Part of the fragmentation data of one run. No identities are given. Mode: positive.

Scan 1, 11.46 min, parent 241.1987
- LARGE (50-100%): 93.037
- MEDIUM (15-50%): 75.027, 116.053, 241.198
- SMALL (0-15%): 55.055, 57.071, 69.071, 109.102, 115.058, 119.053, 200.201

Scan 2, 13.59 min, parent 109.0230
- LARGE (50-100%): 68.050, 69.029, 72.938

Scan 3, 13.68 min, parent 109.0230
- LARGE (50-100%): 68.050, 69.028, 72.938
- MEDIUM (15-50%): 87.005

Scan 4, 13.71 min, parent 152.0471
- LARGE (50-100%): 88.005, 111.021
- MEDIUM (15-50%): 97.010, 115.965, 133.975
- SMALL (0-15%): 79.000, 87.005, 99.014, 100.015, 112.018, 113.964, 116.973, 138.980, 139.988

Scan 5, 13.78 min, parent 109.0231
- LARGE (50-100%): 68.050, 68.721, 97.591

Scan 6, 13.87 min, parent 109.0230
- LARGE (50-100%): 58.735, 68.050, 69.289, 72.938, 80.132
- MEDIUM (15-50%): 69.286, 72.119, 106.632

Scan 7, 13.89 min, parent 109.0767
- LARGE (50-100%): 109.077
- SMALL (0-15%): 53.950, 59.019, 68.050, 72.938, 76.900

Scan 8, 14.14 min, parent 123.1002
- LARGE (50-100%): 123.100
- SMALL (0-15%): 80.058, 81.071, 83.061

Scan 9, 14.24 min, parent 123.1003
- LARGE (50-100%): 123.100
- SMALL (0-15%): 50.932, 82.053, 82.066, 83.061, 86.103, 108.069

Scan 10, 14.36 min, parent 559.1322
- LARGE (50-100%): 559.133
- SMALL (0-15%): 90.097, 191.226

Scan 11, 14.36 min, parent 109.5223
- LARGE (50-100%): 53.368, 69.028, 72.938
- MEDIUM (15-50%): 80.257, 84.233

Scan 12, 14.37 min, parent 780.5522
- LARGE (50-100%): 86.097, 146.982, 780.551
- MEDIUM (15-50%): 55.055, 57.071, 67.055, 71.074, 71.086, 81.071, 95.086
- SMALL (0-15%): 56.050, 69.071, 79.055, 83.086, 85.102, 93.071, 105.071, 123.117, 125.001, 184.074, 575.503, 645.943

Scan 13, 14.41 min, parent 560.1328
- LARGE (50-100%): 560.135
- SMALL (0-15%): 54.032, 449.275

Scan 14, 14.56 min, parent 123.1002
- LARGE (50-100%): 123.100
- SMALL (0-15%): 80.058, 81.070, 82.053, 82.074, 83.061

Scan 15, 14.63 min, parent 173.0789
- LARGE (50-100%): 173.079
- MEDIUM (15-50%): 132.081
- SMALL (0-15%): 56.050, 58.066, 86.097, 90.977, 100.113, 118.066, 145.098

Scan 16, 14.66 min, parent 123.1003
- LARGE (50-100%): 123.100
- SMALL (0-15%): 58.034, 60.994, 74.021, 80.059, 82.053, 82.066, 83.061, 88.021, 108.076

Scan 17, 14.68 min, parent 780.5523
- LARGE (50-100%): 86.097, 146.982, 780.551
- MEDIUM (15-50%): 57.071, 67.055, 71.074, 71.087, 81.071, 95.086, 184.074
- SMALL (0-15%): 55.055, 56.050, 60.082, 69.071, 79.055, 83.086, 85.102, 97.102, 104.108, 109.102, 123.117, 125.000

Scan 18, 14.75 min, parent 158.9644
- LARGE (50-100%): 90.977
- SMALL (0-15%): 72.045, 72.082, 86.097

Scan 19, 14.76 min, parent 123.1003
- LARGE (50-100%): 123.100
- SMALL (0-15%): 80.058, 82.053, 82.074, 83.061

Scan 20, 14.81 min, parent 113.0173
- LARGE (50-100%): 58.066
- MEDIUM (15-50%): 61.069, 83.061, 95.898

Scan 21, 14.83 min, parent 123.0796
- LARGE (50-100%): 82.053, 83.061
- MEDIUM (15-50%): 67.904, 82.066, 94.032

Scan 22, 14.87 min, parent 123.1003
- LARGE (50-100%): 123.100
- SMALL (0-15%): 80.058, 82.053, 83.061

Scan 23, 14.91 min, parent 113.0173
- LARGE (50-100%): 58.066, 83.061
- MEDIUM (15-50%): 52.917, 84.090, 96.039, 96.045, 96.099

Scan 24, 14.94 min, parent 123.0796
- LARGE (50-100%): 82.053, 83.061
- MEDIUM (15-50%): 82.066, 108.077

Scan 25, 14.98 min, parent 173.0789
- LARGE (50-100%): 173.079
- MEDIUM (15-50%): 90.978
- SMALL (0-15%): 52.990, 58.066, 76.945, 86.097, 128.144, 132.081, 158.098, 159.103

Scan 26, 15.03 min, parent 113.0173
- LARGE (50-100%): 58.066, 83.061

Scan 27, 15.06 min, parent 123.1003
- LARGE (50-100%): 123.100
- SMALL (0-15%): 80.058, 82.053, 82.066, 83.061

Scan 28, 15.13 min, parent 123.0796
- LARGE (50-100%): 82.053, 83.061

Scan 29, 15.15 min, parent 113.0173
- LARGE (50-100%): 58.066
- MEDIUM (15-50%): 83.061, 84.081, 84.090

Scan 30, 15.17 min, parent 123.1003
- LARGE (50-100%): 123.100
- SMALL (0-15%): 68.931, 82.053, 82.066, 83.061

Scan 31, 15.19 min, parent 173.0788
- LARGE (50-100%): 173.079
- MEDIUM (15-50%): 58.066, 132.081, 145.097
- SMALL (0-15%): 68.047, 68.050, 86.097, 90.977, 106.065, 159.104

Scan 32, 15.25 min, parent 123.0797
- LARGE (50-100%): 57.296, 61.351, 63.730, 66.674, 69.254, 97.646

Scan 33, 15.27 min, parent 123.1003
- LARGE (50-100%): 123.100
- MEDIUM (15-50%): 82.053
- SMALL (0-15%): 80.059, 83.061, 108.068

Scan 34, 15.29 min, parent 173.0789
- LARGE (50-100%): 173.079
- MEDIUM (15-50%): 86.097, 90.977, 132.081
- SMALL (0-15%): 58.066, 100.113, 102.056, 137.926, 145.098, 169.068

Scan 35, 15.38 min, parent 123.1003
- LARGE (50-100%): 123.100
- SMALL (0-15%): 61.045, 73.979, 82.066, 83.061, 101.922

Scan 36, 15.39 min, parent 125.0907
- LARGE (50-100%): 125.091
- SMALL (0-15%): 67.420, 96.377, 99.765, 113.235

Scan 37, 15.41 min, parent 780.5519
- LARGE (50-100%): 86.097, 146.982, 780.552
- MEDIUM (15-50%): 55.055, 57.071, 67.055, 71.074, 71.086, 81.071, 95.086
- SMALL (0-15%): 56.050, 69.071, 79.055, 83.086, 85.102, 93.071, 107.086, 109.101, 123.117, 125.001, 184.073, 575.507

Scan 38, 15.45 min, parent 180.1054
- LARGE (50-100%): 180.105
- MEDIUM (15-50%): 60.082, 96.996
- SMALL (0-15%): 57.936, 78.985, 103.092, 115.006, 116.972, 120.012, 139.988

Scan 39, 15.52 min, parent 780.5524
- LARGE (50-100%): 86.097, 146.982, 780.551
- MEDIUM (15-50%): 55.055, 57.071, 67.055, 71.074, 81.071, 95.086, 184.074
- SMALL (0-15%): 56.050, 69.071, 71.086, 79.055, 83.086, 85.102, 91.055, 93.071, 109.102, 123.117, 125.000, 597.490

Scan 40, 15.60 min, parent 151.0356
- LARGE (50-100%): 88.005, 111.021, 115.965
- MEDIUM (15-50%): 97.010, 116.972, 133.975, 138.980
- SMALL (0-15%): 57.936, 79.000, 86.993, 87.005, 98.962, 100.025, 105.004, 110.020, 112.967, 113.964, 120.026, 128.020, 131.975, 139.988, 151.035

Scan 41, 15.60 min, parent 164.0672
- LARGE (50-100%): 100.025
- MEDIUM (15-50%): 118.035, 123.041, 140.973
- SMALL (0-15%): 59.994, 81.936, 82.015, 113.964, 141.051, 141.885

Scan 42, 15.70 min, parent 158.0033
- LARGE (50-100%): 97.008, 125.003
- MEDIUM (15-50%): 55.935, 78.998, 106.993
- SMALL (0-15%): 72.938, 74.938, 76.934, 86.097, 88.969, 90.949, 112.113, 115.965, 117.960, 120.024, 125.962, 128.951, 130.008, 135.945, 146.962, 148.019, 158.003

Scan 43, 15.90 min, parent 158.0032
- LARGE (50-100%): 55.935, 97.008, 106.993, 125.003
- MEDIUM (15-50%): 78.998, 128.951
- SMALL (0-15%): 72.938, 74.938, 76.934, 88.969, 90.948, 107.951, 112.113, 117.960, 120.024, 125.961, 130.008, 135.946, 146.962, 148.019, 153.957, 158.003

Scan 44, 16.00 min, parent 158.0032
- LARGE (50-100%): 55.935, 97.008, 106.993, 125.003
- MEDIUM (15-50%): 78.998, 128.951
- SMALL (0-15%): 70.959, 72.938, 76.934, 88.969, 90.949, 107.951, 117.960, 120.024, 125.962, 130.009, 135.946, 141.019, 146.962, 148.019, 153.956, 158.003

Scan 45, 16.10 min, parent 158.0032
- LARGE (50-100%): 55.935, 97.008, 106.993, 125.003
- MEDIUM (15-50%): 72.938, 78.998, 128.951
- SMALL (0-15%): 71.930, 76.934, 88.969, 89.941, 90.948, 107.951, 112.113, 117.960, 125.961, 130.008, 135.946, 141.019, 146.961, 148.019, 153.956

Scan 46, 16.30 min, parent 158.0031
- LARGE (50-100%): 55.935, 97.008, 106.993, 125.003
- MEDIUM (15-50%): 72.938, 78.998, 128.951, 146.961
- SMALL (0-15%): 70.943, 71.930, 74.938, 76.934, 88.969, 90.948, 107.951, 111.969, 117.960, 125.961, 129.979, 135.946, 148.019, 153.956

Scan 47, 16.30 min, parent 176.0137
- LARGE (50-100%): 55.935, 106.993, 125.003
- MEDIUM (15-50%): 97.008, 128.951, 135.946, 146.962, 158.003
- SMALL (0-15%): 70.959, 72.938, 78.998, 88.969, 90.948, 102.055, 107.951, 113.964, 125.961, 130.065, 148.019, 153.956, 158.961, 176.013

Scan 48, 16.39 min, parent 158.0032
- LARGE (50-100%): 55.935, 97.008, 106.993, 125.003
- MEDIUM (15-50%): 72.938, 78.998, 128.951
- SMALL (0-15%): 53.040, 70.943, 70.959, 88.953, 88.969, 90.948, 95.050, 107.951, 111.969, 117.960, 125.961, 135.946, 141.019, 146.962, 153.957

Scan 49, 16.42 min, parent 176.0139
- LARGE (50-100%): 55.935, 125.003
- MEDIUM (15-50%): 97.008, 106.993, 128.951, 135.946, 146.962, 158.003
- SMALL (0-15%): 70.959, 71.930, 72.938, 78.998, 88.969, 90.948, 102.056, 107.951, 113.965, 125.961, 130.008, 153.957, 158.962, 176.014

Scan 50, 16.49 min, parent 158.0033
- LARGE (50-100%): 55.935, 97.008, 125.003
- MEDIUM (15-50%): 78.998, 106.993, 128.951
- SMALL (0-15%): 54.948, 70.943, 70.959, 71.930, 72.938, 88.953, 88.969, 90.948, 107.951, 111.969, 117.960, 125.961, 129.979, 135.946, 146.962, 153.956

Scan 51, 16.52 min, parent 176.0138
- LARGE (50-100%): 55.935, 106.993, 125.003
- MEDIUM (15-50%): 97.008, 128.951, 135.946, 146.962, 158.003
- SMALL (0-15%): 70.959, 72.938, 78.998, 88.969, 89.941, 90.949, 102.055, 107.951, 125.961, 130.065, 148.018, 153.956, 158.962, 176.014

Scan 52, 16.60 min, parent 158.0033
- LARGE (50-100%): 55.935, 97.008, 106.993, 125.003
- MEDIUM (15-50%): 78.998, 128.951
- SMALL (0-15%): 53.040, 54.948, 70.943, 72.938, 88.953, 88.969, 90.948, 95.050, 107.951, 111.969, 117.960, 125.961, 129.979, 135.946, 146.962, 153.957

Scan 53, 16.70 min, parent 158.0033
- LARGE (50-100%): 55.935, 97.008, 106.993, 125.003
- MEDIUM (15-50%): 78.998, 128.951
- SMALL (0-15%): 53.040, 54.948, 70.943, 70.959, 72.938, 88.953, 88.969, 90.948, 107.951, 111.969, 125.962, 129.979, 135.946, 141.019, 146.962, 153.956

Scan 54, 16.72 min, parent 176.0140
- LARGE (50-100%): 55.935, 106.993, 125.003
- MEDIUM (15-50%): 97.008, 128.951, 135.946, 146.962, 158.003
- SMALL (0-15%): 70.959, 72.938, 78.998, 88.969, 90.949, 102.055, 107.951, 125.961, 130.050, 130.066, 148.019, 153.956, 158.962, 176.014

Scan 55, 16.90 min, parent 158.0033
- LARGE (50-100%): 55.935, 97.008, 106.993, 125.003
- MEDIUM (15-50%): 78.998, 128.951
- SMALL (0-15%): 53.040, 54.948, 70.943, 70.959, 72.938, 88.953, 88.969, 90.949, 95.049, 107.951, 111.969, 125.961, 129.979, 135.946, 146.962, 153.956

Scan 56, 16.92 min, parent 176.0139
- LARGE (50-100%): 125.003
- MEDIUM (15-50%): 55.935, 97.008, 106.993, 128.951, 146.962, 158.003
- SMALL (0-15%): 70.959, 72.938, 78.998, 88.969, 89.941, 90.948, 102.056, 105.935, 107.951, 125.961, 135.946, 148.019, 153.956, 158.962, 176.014

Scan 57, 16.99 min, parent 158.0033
- LARGE (50-100%): 55.935, 97.008, 125.003
- MEDIUM (15-50%): 78.998, 106.993, 128.951
- SMALL (0-15%): 53.040, 54.948, 70.943, 71.930, 72.938, 88.953, 88.969, 90.948, 107.951, 111.969, 125.962, 129.979, 135.946, 146.962, 153.956, 158.003

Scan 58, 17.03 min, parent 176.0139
- LARGE (50-100%): 55.935, 97.008, 125.003
- MEDIUM (15-50%): 106.993, 128.951, 135.946, 146.962, 158.003
- SMALL (0-15%): 70.959, 72.938, 78.998, 88.969, 89.941, 90.948, 102.056, 107.951, 125.961, 130.008, 130.066, 153.956, 158.962, 176.014

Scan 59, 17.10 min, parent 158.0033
- LARGE (50-100%): 55.935, 97.008, 106.993, 125.003
- MEDIUM (15-50%): 78.998
- SMALL (0-15%): 53.039, 54.948, 70.943, 71.930, 72.938, 88.953, 88.969, 90.948, 95.050, 107.951, 111.969, 125.961, 128.951, 129.979, 135.946, 146.962, 153.956

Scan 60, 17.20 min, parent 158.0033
- LARGE (50-100%): 55.935, 97.008, 125.003
- MEDIUM (15-50%): 106.993, 111.969
- SMALL (0-15%): 53.040, 54.948, 70.943, 70.959, 72.938, 78.998, 88.953, 88.969, 90.949, 95.050, 107.951, 125.961, 128.951, 129.979, 135.946, 146.962, 153.956

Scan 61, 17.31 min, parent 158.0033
- LARGE (50-100%): 55.935, 97.008, 125.003
- MEDIUM (15-50%): 106.993, 111.969, 128.951
- SMALL (0-15%): 53.040, 54.948, 70.943, 70.959, 72.938, 78.998, 88.953, 88.969, 90.949, 95.050, 107.951, 125.961, 129.979, 135.946, 146.961, 153.956

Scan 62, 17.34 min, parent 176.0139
- LARGE (50-100%): 55.935, 125.003
- MEDIUM (15-50%): 97.008, 106.992, 128.951, 135.946, 146.961, 158.003
- SMALL (0-15%): 70.959, 72.938, 78.998, 88.969, 90.948, 102.056, 107.951, 120.024, 125.961, 130.065, 148.019, 153.956, 158.962, 176.014

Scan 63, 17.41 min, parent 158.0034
- LARGE (50-100%): 55.935, 97.008, 106.993, 125.003
- MEDIUM (15-50%): 78.998, 111.969, 128.951
- SMALL (0-15%): 53.039, 54.948, 70.943, 72.938, 88.953, 88.969, 90.948, 95.050, 107.951, 125.962, 129.979, 135.946, 146.962, 153.956, 158.003

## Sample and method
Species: Mus musculus domesticus
Instrument: Q Exactive
Study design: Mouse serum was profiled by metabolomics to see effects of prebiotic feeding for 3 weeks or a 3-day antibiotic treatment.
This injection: material: serum
Data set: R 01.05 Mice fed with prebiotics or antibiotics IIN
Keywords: Mice serum, antibiotics, prebiotics
